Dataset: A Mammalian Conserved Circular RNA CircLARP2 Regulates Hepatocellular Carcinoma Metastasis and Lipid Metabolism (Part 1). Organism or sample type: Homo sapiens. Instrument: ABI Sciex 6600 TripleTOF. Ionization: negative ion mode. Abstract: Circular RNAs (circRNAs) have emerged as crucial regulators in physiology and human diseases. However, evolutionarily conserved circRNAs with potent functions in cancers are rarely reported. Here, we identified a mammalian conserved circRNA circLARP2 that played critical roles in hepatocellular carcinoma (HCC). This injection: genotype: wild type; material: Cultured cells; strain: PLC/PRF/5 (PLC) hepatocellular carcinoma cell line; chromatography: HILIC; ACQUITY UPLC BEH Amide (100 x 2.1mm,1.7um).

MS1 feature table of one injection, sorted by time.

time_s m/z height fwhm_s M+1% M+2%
339 101.024 1.1e3 5 - -
340 481.193 4.5e3 5 24 -
340 116.046 2.7e3 3 - -
340 76.970 2.2e3 5 - -
340 245.125 2.1e3 5 - -
340 421.199 1.9e3 4 - -
340 198.050 1.9e3 3 - -
340 159.078 1.7e3 5 - -
340 201.025 1.1e3 20 - -
340 201.123 1.0e3 5 - -
341 272.101 4.2e3 5 - -
341 255.082 2.9e3 3 - -
341 487.147 2.9e3 4 - -
341 564.251 2.6e3 4 22 -
341 514.676 2.4e3 7 54 -
341 367.125 1.2e3 3 - -
341 146.082 3.3e3 5 - -
341 287.074 2.0e3 4 - -
341 154.064 1.8e3 6 - -
341 145.062 1.7e3 6 - -
341 131.036 1.4e3 5 - -
341 561.243 1.2e3 4 - -
342 276.069 8.7e3 7 - -
342 140.033 5.0e3 19 - -
342 398.126 3.7e3 4 16 -
342 341.093 3.4e3 7 - -
342 363.079 2.2e3 9 - -
342 306.080 2.0e3 13 - -
342 189.086 1.9e3 7 - -
342 423.100 1.4e3 5 - -
342 96.044 1.1e3 10 - -
343 214.033 4.6e3 6 - -
343 388.146 4.4e3 5 28 -
343 563.147 2.9e3 7 - -
343 158.043 2.7e3 18 - -
343 501.664 2.6e3 6 62 -
343 242.067 1.7e3 4 - -
343 680.211 1.4e3 3 - -
343 553.181 1.4e3 3 - -
343 846.219 1.3e3 5 - -
343 682.211 6.8e3 6 36 -
343 482.131 4.5e3 5 - -
343 823.257 3.5e3 7 22 -
343 277.062 1.7e3 5 - -
343 705.180 1.3e3 9 - -
343 905.261 1.2e3 6 - -
343 964.295 1.2e3 5 - -
344 281.071 7.7e3 7 - -
344 473.200 7.0e3 5 30 -
344 547.222 3.5e3 4 - -
344 623.176 3.5e3 8 45 -
344 764.212 3.4e3 6 25 -
344 441.201 1.7e3 3 - -
344 428.150 1.5e3 6 - -
344 498.252 1.5e3 4 - -
344 698.188 1.4e3 5 - -
345 572.114 6.7e3 4 - -
345 117.688 3.2e3 13 - -
345 823.247 2.5e3 6 30 -
345 201.054 2.0e3 5 - -
345 495.147 1.2e3 5 - -
345 564.131 1.1e3 10 - -
345 293.115 6.1e3 8 20 -
345 422.114 5.0e3 5 - -
345 205.082 3.8e3 5 - -
345 120.055 3.4e3 14 - -
345 354.108 3.3e3 3 - -
345 331.124 2.9e3 5 - -
345 346.124 2.1e3 5 - -
345 382.055 1.7e3 4 - -
345 438.144 1.7e3 7 - -
345 438.091 1.4e3 8 - -
345 394.111 1.3e3 6 - -
345 444.097 1.2e3 5 - -
345 543.176 1.1e3 3 - -
345 428.807 1.1e3 8 - -
345 437.142 1.0e3 9 - -
346 347.074 5.0e3 7 - -
346 374.091 3.2e3 5 - -
346 333.124 2.8e3 5 - -
346 315.095 1.9e3 4 - -
346 486.206 1.8e3 5 - -
346 704.191 1.3e3 6 - -
346 456.141 1.1e3 3 - -
346 333.077 1.0e3 3 - -
346 579.128 1.0e3 7 - -
347 485.196 6.6e3 4 - -
347 319.097 4.1e3 3 21 -
347 349.073 1.8e3 4 25 -
347 252.051 1.5e3 4 - -
347 176.007 1.0e3 7 - -
347 268.093 9.7e3 7 - -
347 640.349 9.3e3 5 20 -
347 416.211 3.0e3 5 - -
347 305.079 2.1e3 4 - -
347 544.239 1.7e3 5 - -
347 348.082 1.0e3 5 - -
348 127.051 7.7e3 7 11 -
348 301.147 2.5e3 6 - -
348 557.144 2.2e3 10 - -
348 244.284 2.0e3 5 - -
348 395.084 1.9e3 3 - -
348 582.239 1.3e3 5 - -
348 549.091 1.1e3 4 - -
349 513.074 7.2e3 3 - -
349 131.082 4.3e3 7 - -
349 527.122 3.7e3 4 23 -
349 171.006 1.9e3 5 - -
349 618.274 1.8e3 3 - -
349 341.022 1.6e3 3 - -
349 912.475 1.3e3 7 51 -
349 414.159 1.1e3 6 - -
349 78.959 8.7e3 4 - -
349 330.018 3.0e3 3 - -
349 918.469 2.1e3 5 54 -
349 391.079 1.8e3 3 - -
349 668.165 1.6e3 4 - -
349 171.140 1.3e3 14 - -
349 278.085 1.3e3 3 - -
349 503.197 1.0e3 6 - -
350 501.196 6.7e3 6 - -
350 156.027 4.0e3 10 - -
350 356.102 2.3e3 8 - -
350 357.174 2.1e3 5 - -
350 339.138 2.0e3 17 - -
350 158.010 1.8e3 7 - -
350 342.055 1.5e3 3 - -
350 117.020 1.2e3 7 - -
351 983.514 7.5e3 4 63 29
351 327.087 4.0e3 5 - -
351 293.109 3.7e3 5 - -
351 185.093 3.2e3 5 - -
351 73.801 2.1e3 15 - -
351 73.029 1.7e3 12 - -
351 334.063 1.3e3 5 - -
351 337.102 3.4e3 4 - -
351 356.107 2.4e3 6 - -
351 73.799 1.9e3 11 - -
351 219.097 1.8e3 3 - -
351 237.047 1.4e3 11 - -
351 321.076 1.2e3 5 - -
351 87.009 1.1e3 3 - -
351 357.109 1.1e3 4 - -
352 203.027 8.3e3 23 - -
352 232.093 6.6e3 5 - -
352 337.106 3.4e3 5 - -
352 130.049 3.4e3 7 - -
352 241.090 2.3e3 5 - -
352 361.172 2.2e3 4 - -
352 105.019 1.9e3 15 - -
352 701.414 1.7e3 5 - -
352 93.046 1.3e3 9 - -
352 287.134 1.1e3 5 - -
353 279.101 9.4e3 6 24 -
353 154.062 8.4e3 7 - -
353 372.191 4.8e3 5 24 -
353 179.054 3.3e3 11 - -
353 216.068 1.9e3 9 - -
353 176.008 1.9e3 10 - -
353 295.102 1.6e3 17 - -
353 109.040 1.3e3 5 - -
353 507.229 1.2e3 5 - -
353 116.929 1.1e3 25 - -
353 144.066 4.2e3 6 - -
353 726.381 3.9e3 5 - -
353 88.040 2.9e3 6 - -
353 439.092 1.7e3 5 - -
353 202.072 1.7e3 5 - -
353 363.072 1.2e3 5 - -
353 361.129 1.1e3 6 - -
353 147.031 1.1e3 5 - -
353 799.420 1.0e3 7 - -
353 357.138 1.0e3 9 - -
354 245.095 7.9e3 6 23 -
354 241.119 6.3e3 5 16 -
354 382.073 5.0e3 4 25 -
354 216.099 3.2e3 3 - -
354 491.232 1.8e3 6 - -
354 187.072 1.3e3 5 - -
354 166.049 1.1e3 4 - -
354 378.093 1.1e3 5 - -
354 760.851 1.1e3 4 - -
354 184.058 1.0e3 10 - -
354 485.310 1.0e3 4 - -
355 281.110 4.9e3 6 29 -
355 255.110 3.7e3 5 - -
355 1178.587 2.6e3 5 73 27
355 130.086 1.9e3 9 - -
355 181.070 1.5e3 11 - -
355 203.102 1.5e3 6 - -
355 137.034 1.4e3 15 - -
355 382.135 1.1e3 11 - -
355 376.066 1.1e3 3 - -
355 358.158 3.8e3 4 23 -
355 548.260 3.6e3 4 27 -
355 1046.815 3.0e3 4 107 -
355 448.213 2.9e3 4 20 -
355 1047.577 2.2e3 4 - -
355 377.082 1.9e3 5 - -
355 427.182 1.8e3 6 - -
